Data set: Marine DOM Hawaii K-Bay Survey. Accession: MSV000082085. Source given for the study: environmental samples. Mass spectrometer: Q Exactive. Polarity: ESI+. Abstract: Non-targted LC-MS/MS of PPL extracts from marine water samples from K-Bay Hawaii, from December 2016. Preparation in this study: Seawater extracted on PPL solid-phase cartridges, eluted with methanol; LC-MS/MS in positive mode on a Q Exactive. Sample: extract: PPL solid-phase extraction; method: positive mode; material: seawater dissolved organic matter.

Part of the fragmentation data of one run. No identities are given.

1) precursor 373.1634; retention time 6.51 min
81.0701  7
83.0494  7
93.0700  7
95.0493  7
95.0856  7
105.0699  6
107.0853  7
119.0853  9
123.0804  9
131.0856  6
133.1010  8
137.0962  6
142.9385  8
145.1012  8
157.1016  9
171.1169  7
173.0967  4
179.1064  6
187.1118  7
191.1065  9
195.1168  7
261.1126  6
275.1639  4
293.1378  7
303.1593  6
309.1479  6
311.1843  7
313.1441  6
321.1684  6
325.1286  10
327.1584  7
333.1308  11
333.1671  8
339.1445  9
355.1551  7
373.1631  100

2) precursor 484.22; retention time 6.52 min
83.0493  37
95.0490  34
95.0858  39
99.0440  37
105.0700  37
107.0855  77
109.0649  63
109.1013  60
119.0857  36
123.0805  95
125.0600  66
133.1015  61
135.0806  35
137.0964  36
149.0963  35
151.0755  39
161.0961  36
163.0754  34
181.0855  61
183.1167  34
187.1121  36
203.1063  52
205.0841  34
217.1221  55
255.1396  58
283.1327  36
325.1421  39
343.1546  34
375.1446  34
385.1656  34
403.1761  69
407.1687  37
431.1699  71
447.3487  96
449.1829  100
467.2074  34

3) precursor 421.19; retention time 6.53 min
93.0698  15
95.0492  18
107.0859  22
109.0649  16
121.0650  15
123.0805  17
131.0856  15
133.1011  17
161.0960  17
185.0959  14
187.1119  15
227.1068  17
229.1218  16
241.1222  16
267.1372  17
271.1332  16
297.1479  15
311.1639  14
315.1588  19
341.1748  19
343.1528  15
346.8542  26
357.1708  21
359.1479  17
359.1869  17
369.1707  16
385.1643  20
387.1430  16
387.1862  29
388.8640  18
389.1609  14
403.1754  31
404.1765  16
405.1529  20
405.1932  20
421.1947  100

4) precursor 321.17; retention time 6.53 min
101.0597  23
107.0856  16
109.0649  17
119.0853  29
121.1012  16
123.0804  15
133.1011  17
135.0805  15
143.0856  15
145.1012  22
157.0494  51
157.1009  19
159.1170  25
161.0963  16
171.1168  26
173.0959  23
173.1325  19
185.1321  16
187.1117  22
199.1125  22
201.0909  18
201.1270  16
215.1432  18
217.1219  16
229.1224  23
243.1371  23
257.1535  32
259.1325  18
275.1640  33
276.1630  15
285.1482  29
303.1221  18
303.1587  43
304.1570  19
305.1382  18
321.1686  100

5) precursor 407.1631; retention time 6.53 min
95.0857  8
103.0390  7
107.0855  10
109.0648  9
113.0234  20
131.0855  9
135.0804  10
145.1012  7
159.1167  8
161.0959  7
171.1166  11
173.0957  9
177.0907  8
199.1115  7
225.1275  8
227.1066  8
241.1224  8
255.1390  11
261.1099  15
271.1328  8
281.1538  8
283.1324  12
297.1480  9
315.1593  7
327.1588  12
331.1542  8
343.1537  10
345.1696  15
361.1648  8
373.1646  17
375.1426  9
389.1541  10
389.1979  8
390.1594  7
391.1758  17
407.1674  100

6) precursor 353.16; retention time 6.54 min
83.0491  37
85.0284  65
95.0855  29
99.0443  63
107.0855  32
111.0442  67
119.0855  36
133.1015  32
143.0702  32
145.1011  31
159.1171  33
161.0958  31
163.1326  59
171.1168  30
173.0959  32
189.0908  30
191.1640  71
203.1058  38
217.1224  35
229.1217  36
230.1417  37
231.1387  31
243.1378  32
245.1549  34
247.1332  36
273.1485  48
277.1425  38
289.1437  30
291.1582  65
301.1428  30
317.1373  29
319.1537  100
335.1483  47
336.1506  32
337.1643  99
353.1573  87

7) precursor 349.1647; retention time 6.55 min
83.0494  13
95.0492  12
95.0856  13
107.0854  13
119.0855  15
133.1009  13
145.1014  20
157.1015  15
159.1166  13
161.0959  20
171.1171  16
173.0961  12
183.1170  14
185.1323  14
197.1313  17
211.1115  12
215.1072  15
225.1279  14
227.1071  13
229.1221  19
243.1370  21
257.1530  19
269.1537  13
271.1332  19
285.1480  33
287.1640  19
289.1432  14
303.1586  29
313.1430  13
315.1583  16
331.1537  33
332.1535  18
332.1898  13
333.1322  12
333.1699  22
349.1629  100

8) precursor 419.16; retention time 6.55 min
81.0702  62
95.0491  65
95.0856  71
107.0855  68
109.0649  95
111.0439  58
119.0856  76
121.0652  52
121.1010  59
123.0801  65
133.1012  81
135.0803  63
137.0967  59
145.1011  68
157.1012  66
161.0955  52
163.0752  75
171.1165  72
173.0963  70
281.1537  68
295.1321  61
327.1584  57
339.1580  76
355.1526  59
355.1924  74
357.1695  87
373.1626  56
373.2022  51
375.1781  67
383.1853  75
385.1648  100
401.1590  87
401.1998  71
402.1566  78
402.1972  82
403.1753  87

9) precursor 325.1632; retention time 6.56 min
83.0493  21
105.0699  28
107.0855  29
119.0855  27
121.1013  30
123.0804  23
133.1015  23
135.0803  26
145.1012  22
149.0964  30
157.1014  21
159.1169  30
161.0962  26
173.0965  30
173.1326  29
175.1115  22
177.0910  27
187.1118  25
203.1063  27
205.1227  25
215.1059  21
217.1224  25
229.1230  26
231.1014  27
233.1171  23
245.1535  24
247.1325  28
261.1483  23
263.1275  28
279.1584  23
291.1219  37
291.1585  39
307.1531  34
309.1317  36
309.1689  35
325.1623  100

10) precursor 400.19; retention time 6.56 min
81.0702  40
95.0491  45
96.0809  44
97.0649  43
107.0857  44
109.0648  47
109.1013  36
114.0915  71
123.0804  38
129.0912  52
133.1010  36
147.0803  39
159.1173  34
161.0965  36
173.0961  46
199.1119  38
201.0910  34
206.1179  54
224.1281  37
227.1071  35
231.1381  41
245.1179  44
245.1540  34
256.1553  77
273.1491  42
287.1277  39
301.1431  41
305.1385  59
319.1546  39
323.1508  49
337.1671  41
347.1490  45
351.1434  61
359.1475  62
365.1585  100
383.1473  38

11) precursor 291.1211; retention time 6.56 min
81.0700  9
93.0698  11
105.0699  13
107.0856  15
109.0650  10
119.0854  14
121.1012  10
122.0597  9
131.0856  12
133.1011  10
138.0913  15
143.0859  12
145.1015  13
157.1017  17
159.1170  12
161.0961  12
171.1171  14
185.0961  11
185.1325  14
187.1121  10
189.0911  10
199.1115  10
199.1482  9
213.0912  10
217.1223  11
227.1434  12
231.1002  16
231.1380  17
245.1178  13
245.1543  20
247.1074  13
255.1380  11
273.1109  10
273.1477  23
275.1281  13
291.1205  100

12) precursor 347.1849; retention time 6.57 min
93.0698  17
95.0492  12
107.0855  18
109.0648  13
119.0857  17
131.0857  12
133.1010  16
143.0852  12
145.1012  18
147.0807  12
149.0964  14
157.1010  20
169.1010  14
171.1165  18
183.1168  15
185.0957  16
185.1329  13
197.1320  14
199.1114  16
201.1268  13
209.1319  12
213.1269  16
227.1069  13
237.1272  12
241.1224  14
255.1381  24
269.1534  13
283.1339  15
283.1679  19
301.1425  16
301.1786  18
329.1379  21
329.1746  30
330.1755  16
331.1531  14
347.1848  100

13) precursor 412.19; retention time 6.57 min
83.0492  32
95.0492  38
99.0440  31
107.0856  46
109.0649  41
119.0855  33
135.0804  31
157.1012  37
161.0963  33
163.0752  32
177.0914  32
189.0909  32
215.1060  33
229.1230  33
243.1376  41
253.1215  31
257.1170  40
271.1325  43
285.1486  36
289.1426  33
299.1274  36
303.1591  44
313.1428  31
313.1800  33
317.1381  42
331.1531  74
331.1898  42
335.1486  53
345.1333  37
349.1658  61
359.1457  46
363.1436  40
371.1456  31
377.1580  100
395.1711  84
412.1869  33

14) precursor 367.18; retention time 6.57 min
83.0493  31
107.0855  35
119.0853  34
135.0805  37
145.1011  39
159.1169  37
161.0964  40
173.0961  37
185.1328  30
187.1118  31
201.1270  31
203.1067  35
205.1225  31
215.1073  37
229.1235  37
231.1382  39
243.1376  45
245.1535  32
259.1326  34
259.1689  31
271.1328  32
287.1633  54
289.1428  32
291.1220  31
305.1373  51
305.1736  55
315.1581  53
321.1670  36
331.1534  31
333.1324  49
333.1693  77
349.1644  50
350.1650  37
351.1436  58
351.1799  58
367.1777  100

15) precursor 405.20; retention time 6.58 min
93.0700  73
105.0701  65
107.0854  65
109.0647  66
119.0857  59
133.1011  65
145.1011  65
159.1168  62
165.0907  62
171.1170  63
177.0914  59
183.1173  79
187.1111  55
197.0961  62
201.0909  65
211.1122  85
213.1274  65
223.1118  64
229.1226  64
255.1382  65
295.1686  92
299.1638  58
323.1633  73
325.1426  71
327.1593  67
329.1374  65
341.1754  91
343.1531  79
359.1863  77
369.1701  58
371.1478  57
371.1853  58
387.1422  70
387.1811  100
388.1782  90
389.1580  73

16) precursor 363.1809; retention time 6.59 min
107.0856  20
119.0856  17
145.1008  14
149.0234  14
157.1009  14
159.1172  17
171.1167  15
173.0958  18
187.1117  14
197.1316  16
199.1125  14
215.1080  17
225.1273  16
229.1220  16
239.1425  15
243.1382  15
257.1542  17
271.1324  17
283.1687  18
285.1484  14
299.1635  24
300.1655  14
301.1430  20
317.1377  16
317.1743  27
318.1729  15
327.1587  22
329.1378  14
329.1751  20
345.1326  19
345.1701  38
346.1646  17
346.2069  21
347.1478  22
347.1862  20
363.1794  100

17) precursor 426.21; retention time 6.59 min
81.0701  38
83.0491  39
95.0492  55
107.0854  38
109.0650  51
121.1013  40
133.1012  41
135.0802  44
145.1013  38
157.1009  41
161.0963  45
171.1170  39
173.0961  41
175.0753  40
187.1120  40
215.1079  41
271.1325  43
285.1485  60
299.1260  40
299.1638  45
303.1592  43
313.1420  62
317.1394  39
317.1742  46
327.1584  65
331.1543  62
345.1695  78
349.1659  54
359.1489  45
363.1852  63
373.1649  58
377.1596  54
385.1642  44
391.1370  42
391.1789  100
409.1895  61

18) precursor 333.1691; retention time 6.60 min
81.0702  14
83.0493  12
93.0700  12
95.0494  14
107.0855  14
109.0648  13
109.1013  14
119.0857  13
131.0854  12
133.1009  12
143.0856  15
145.1013  16
147.0806  12
157.1016  15
159.0803  12
159.1168  16
171.1172  14
173.0959  14
175.1117  14
183.1170  12
185.1328  17
199.1113  13
213.1270  16
227.1069  14
227.1434  15
241.1226  14
255.1377  12
269.1531  21
287.1279  12
287.1635  29
288.1622  14
315.1216  15
315.1587  37
316.1595  20
317.1376  12
333.1689  100

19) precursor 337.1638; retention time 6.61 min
95.0855  22
105.0699  18
107.0856  21
119.0857  22
133.1011  17
143.0854  16
145.1014  21
157.1015  22
159.1167  20
161.0963  17
171.1169  20
173.1325  17
175.1119  17
185.0962  17
185.1326  20
187.1483  18
199.1113  18
217.1221  25
231.1382  35
241.1224  18
245.1175  18
245.1537  28
257.1537  17
259.1313  24
273.1483  30
275.1276  17
275.1636  19
291.1572  24
301.1423  26
303.1588  35
315.1171  37
319.1536  40
320.1549  17
321.1329  30
321.1695  40
337.1624  100

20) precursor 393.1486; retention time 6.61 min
105.0699  7
107.0853  6
109.0649  5
119.0851  6
135.0806  7
145.1013  6
157.1013  6
159.1170  5
161.0960  5
171.1169  5
177.0910  5
185.0961  5
185.1321  6
197.1326  6
199.1116  5
211.1115  6
227.1430  5
241.1219  6
255.1378  6
261.1091  8
269.1523  7
287.1633  5
297.1474  6
313.1421  7
315.1588  6
329.1749  9
331.1531  9
331.1905  6
347.1492  6
357.1703  5
359.1478  8
359.1861  7
375.1824  9
376.1798  6
377.1596  12
393.1516  100

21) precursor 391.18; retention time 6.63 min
81.0700  4
83.0493  4
93.0699  4
95.0491  4
107.0852  5
109.0646  5
119.0854  5
131.0854  5
135.0804  4
149.0235  100
150.0269  9
161.0960  4
167.0340  9
173.0959  5
183.1168  5
185.0960  4
187.1116  4
211.1117  4
215.1069  4
253.1219  5
267.1372  4
281.1526  4
283.1679  5
285.1480  6
299.1620  4
311.1624  4
313.1420  4
327.1585  7
329.1746  7
345.1690  5
355.1537  5
357.1685  5
373.1637  8
374.1642  5
375.1406  4
375.1813  8

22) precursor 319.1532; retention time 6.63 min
81.0701  12
93.0700  16
95.0854  11
105.0700  15
107.0857  13
109.0648  14
119.0856  13
121.1012  14
123.0804  12
131.0857  12
145.1014  17
147.0803  15
149.0963  11
157.1009  19
159.1168  13
171.1171  16
173.0961  17
175.1116  13
185.0959  13
185.1322  14
199.1116  12
213.1273  22
217.1230  12
231.1381  16
238.1410  12
241.1233  19
255.1384  13
259.1336  18
273.1483  24
283.1328  12
287.1005  20
301.1430  27
301.1795  22
302.1407  13
302.1767  14
319.1532  100

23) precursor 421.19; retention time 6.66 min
83.0493  15
93.0699  15
95.0493  17
105.0700  14
119.0858  18
123.0803  15
135.0806  18
145.1013  17
147.0804  14
157.1014  14
161.0958  13
173.0959  16
183.1165  14
185.0961  13
251.1437  13
283.1330  16
297.1486  17
299.1259  15
325.1435  17
341.1375  16
341.1754  18
343.1538  16
357.1682  21
359.1492  13
359.1881  21
369.1688  18
375.1820  17
385.1646  14
386.1667  14
387.1830  34
389.1606  20
403.1739  24
404.1768  16
405.1524  19
405.1990  21
421.1863  100

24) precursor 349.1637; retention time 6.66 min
81.0701  12
105.0700  12
107.0856  16
119.0855  15
121.0648  13
133.1014  13
145.1012  19
157.1009  16
159.1171  13
161.0960  14
171.1170  14
173.0961  12
197.1318  17
199.1114  15
213.1271  12
225.1272  16
229.1223  15
239.1432  12
243.1374  21
257.1547  14
269.1535  14
271.1325  18
285.1483  27
287.1273  13
287.1629  15
289.1430  11
303.1587  22
313.1427  17
315.1578  16
331.1540  35
331.1910  13
332.1501  16
332.1877  13
333.1326  14
333.1701  29
349.1631  100

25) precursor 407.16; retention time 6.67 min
97.0648  31
107.0854  37
109.0648  35
119.0856  30
121.1009  31
123.0803  36
135.0804  32
147.0802  36
157.1011  38
159.0802  32
175.1115  30
183.1169  30
187.1111  33
203.1063  30
215.1067  32
223.1118  29
227.1425  32
229.1225  34
241.1214  45
255.1366  32
261.1095  100
269.1530  30
283.1321  33
285.1464  37
299.1633  33
315.1574  29
327.1580  49
329.1749  28
343.1529  30
343.1913  29
345.1682  48
355.1531  30
373.1652  49
389.1550  51
390.1571  30
391.1747  53

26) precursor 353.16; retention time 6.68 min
95.0855  24
99.0440  26
107.0855  25
109.0648  32
121.1012  28
135.0802  25
145.1010  27
157.1008  28
159.1170  28
163.1331  29
173.0962  32
173.1327  24
175.1114  31
187.1114  32
191.1067  30
197.1327  23
201.1270  24
215.1076  31
229.1221  26
230.1412  31
233.1173  25
235.0918  31
245.1540  33
273.1483  38
275.1258  28
277.1068  43
277.1429  25
289.1437  24
291.1583  56
301.1426  32
317.1349  28
319.1535  73
335.1461  42
337.1275  49
337.1644  71
353.1576  100

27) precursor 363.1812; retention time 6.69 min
81.0701  14
95.0857  13
105.0701  13
107.0857  13
109.0649  13
119.0857  14
145.1016  13
157.1006  19
171.1166  16
173.0961  13
183.1169  14
187.1122  14
199.1115  15
201.0915  13
213.1280  14
217.1225  13
239.1430  13
243.1380  13
257.1550  15
271.1689  17
281.1538  16
285.1484  18
287.1273  13
299.1638  22
301.1430  24
303.1585  16
317.1375  12
317.1752  19
327.1583  20
329.1373  12
329.1751  14
345.1703  32
346.1696  18
347.1489  30
347.1872  13
363.1796  100

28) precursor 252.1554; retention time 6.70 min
81.0701  8
93.0700  10
95.0493  7
95.0857  12
99.0440  8
105.0699  10
107.0856  18
109.0647  10
109.1013  8
119.0853  15
121.1009  10
123.0802  10
133.0647  8
133.1015  11
135.0802  11
135.1170  9
137.0961  8
139.0751  8
147.1170  11
149.1325  8
151.0755  11
161.0965  11
161.1324  8
165.0910  13
175.1123  16
179.0701  8
179.1064  8
189.1275  8
193.0863  14
193.1217  14
207.1380  18
217.1232  13
221.0798  9
221.1173  10
235.1328  23
252.1555  100

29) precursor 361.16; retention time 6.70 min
83.0494  8
95.0855  9
105.0697  9
107.0856  8
109.0650  10
119.0858  9
121.1015  11
133.1012  8
135.0806  8
145.1013  9
157.1010  9
159.1174  8
171.1172  7
173.0961  9
183.1166  8
187.1118  9
189.0912  8
209.1328  9
237.1276  8
255.1380  10
257.1535  8
269.1533  8
271.1690  10
283.1331  10
297.1480  16
299.1638  15
301.1443  8
315.1597  13
316.1593  8
321.1313  8
325.1436  8
343.1541  20
343.1917  9
344.1546  9
345.1698  16
361.1636  100

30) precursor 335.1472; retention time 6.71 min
83.0493  11
93.0700  12
105.0700  11
107.0856  10
109.0649  11
119.0855  13
133.1011  12
135.0803  12
145.1013  12
157.1015  12
159.1169  14
161.0966  11
171.1168  13
173.0961  14
183.1171  13
185.1327  11
187.1124  10
201.1274  12
213.1274  11
215.1074  12
229.1223  17
229.1591  11
243.1371  12
257.1169  12
271.1330  17
271.1659  13
273.1480  17
275.1278  11
289.1434  22
289.1790  12
301.1426  16
317.1377  20
317.1743  20
318.1739  14
319.1545  25
335.1471  100

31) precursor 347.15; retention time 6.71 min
83.0493  8
105.0697  8
107.0855  13
109.0650  9
119.0855  12
121.1012  9
131.0858  8
145.1012  10
157.1014  7
159.0806  8
161.0962  9
169.1012  8
171.1171  9
173.0958  9
183.1168  9
185.1326  8
187.1116  7
195.1169  8
209.1324  8
213.1276  9
225.1282  10
227.1437  8
241.1223  9
243.1380  7
255.1377  10
283.1689  11
287.1284  8
301.1434  15
301.1793  13
303.1567  8
311.1638  12
329.1376  16
329.1754  20
330.1737  11
331.1543  8
347.1471  100

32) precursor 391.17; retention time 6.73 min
83.0493  5
89.0599  5
95.0491  6
107.0856  5
109.0647  5
109.1010  4
119.0858  5
121.1012  4
135.0806  4
149.0234  100
150.0269  10
167.0336  11
170.1174  4
171.1174  7
172.1331  5
225.1275  5
283.1689  9
314.1946  4
327.1576  5
329.1712  7
345.1700  6
355.1534  4
357.1694  6
373.1639  8
374.1639  4
375.1821  6
391.1730  46

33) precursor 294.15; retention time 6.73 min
129.0183  7
133.0495  10
157.0497  100
158.0531  10
203.0912  16

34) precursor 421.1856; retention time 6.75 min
81.0699  12
83.0492  14
95.0492  14
95.0856  13
97.0647  12
107.0854  14
109.0648  16
121.1014  14
123.0802  15
145.1015  15
147.0801  13
149.0960  13
157.1016  13
159.0804  12
203.1066  12
223.1481  12
237.1268  13
241.1228  13
255.1379  13
269.1534  12
297.1472  12
311.1645  12
315.1583  17
341.1750  19
343.1534  19
357.1701  12
359.1484  16
359.1879  22
385.1631  15
387.1413  18
387.1835  23
403.1736  24
404.1745  15
405.1506  13
405.1913  17
421.1894  100

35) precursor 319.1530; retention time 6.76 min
91.0542  8
95.0856  11
105.0700  9
107.0855  11
119.0856  11
123.0802  12
133.1010  9
135.0804  10
143.0858  11
145.1012  10
157.1015  11
159.0807  9
161.0962  9
169.1014  9
171.1166  11
173.0961  9
175.0754  9
185.1326  12
187.1116  11
195.1168  8
199.1113  13
213.1273  13
215.1066  9
227.1428  10
231.1375  10
238.1426  27
241.1219  14
255.1371  13
259.1338  11
273.1479  16
279.0173  10
283.1682  10
301.1428  20
301.1794  9
302.1776  8
319.1528  100

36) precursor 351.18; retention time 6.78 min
93.0698  25
95.0855  25
107.0854  28
109.0647  27
109.1012  24
119.0856  33
121.1012  24
131.0856  25
157.1013  27
159.1169  30
171.1172  27
173.1323  27
185.1325  25
187.1116  24
199.1115  25
201.1263  26
203.1064  24
213.1268  26
215.1071  29
217.1226  26
229.1225  24
243.1379  35
245.1537  26
259.1330  26
271.1324  36
273.1483  31
287.1630  37
289.1426  43
289.1785  28
315.1583  33
317.1378  43
317.1746  28
333.1703  37
335.1482  67
335.1859  39
351.1786  100

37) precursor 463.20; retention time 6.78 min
81.0699  19
83.0494  19
85.0649  10
91.0544  10
93.0698  18
95.0489  14
95.0857  10
107.0856  24
109.0649  18
109.1009  11
117.0697  9
119.0855  28
121.0650  18
123.0806  19
125.0597  11
133.0647  11
133.1012  18
137.0597  11
145.1010  11
157.1013  11
159.0803  10
163.1119  9
169.1007  9
171.1167  11
173.0961  11
183.1168  11
189.0914  18
199.1124  9
201.0916  9
253.1219  11
383.1844  19
401.1945  25
429.1924  11
445.1791  18
447.3466  11
463.1939  100

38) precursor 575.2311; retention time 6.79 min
89.0597  4
299.1095  100
300.1131  12

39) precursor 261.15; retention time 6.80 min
83.0492  5
90.9767  5
101.0596  16
111.0440  29
129.0547  15
131.0489  8
147.0650  6
163.0756  4
173.0599  11
187.0965  100
205.0861  5
243.1372  5
244.2050  6
245.1388  25
261.1481  24

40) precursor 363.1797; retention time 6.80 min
107.0855  16
119.0856  17
121.1012  18
123.0805  15
133.1011  14
145.1011  17
157.1012  14
161.0962  14
163.0756  15
171.1168  21
173.0964  18
177.0912  15
183.1168  17
187.1114  15
199.1113  15
211.1118  15
211.1480  16
213.1269  15
225.1272  16
229.1218  16
257.1538  24
271.1689  15
283.1681  14
285.1477  21
299.1636  25
301.1798  14
303.1560  21
317.1744  22
327.1588  23
329.1374  16
329.1751  16
345.1704  39
346.1700  24
347.1485  29
347.1857  19
363.1791  100
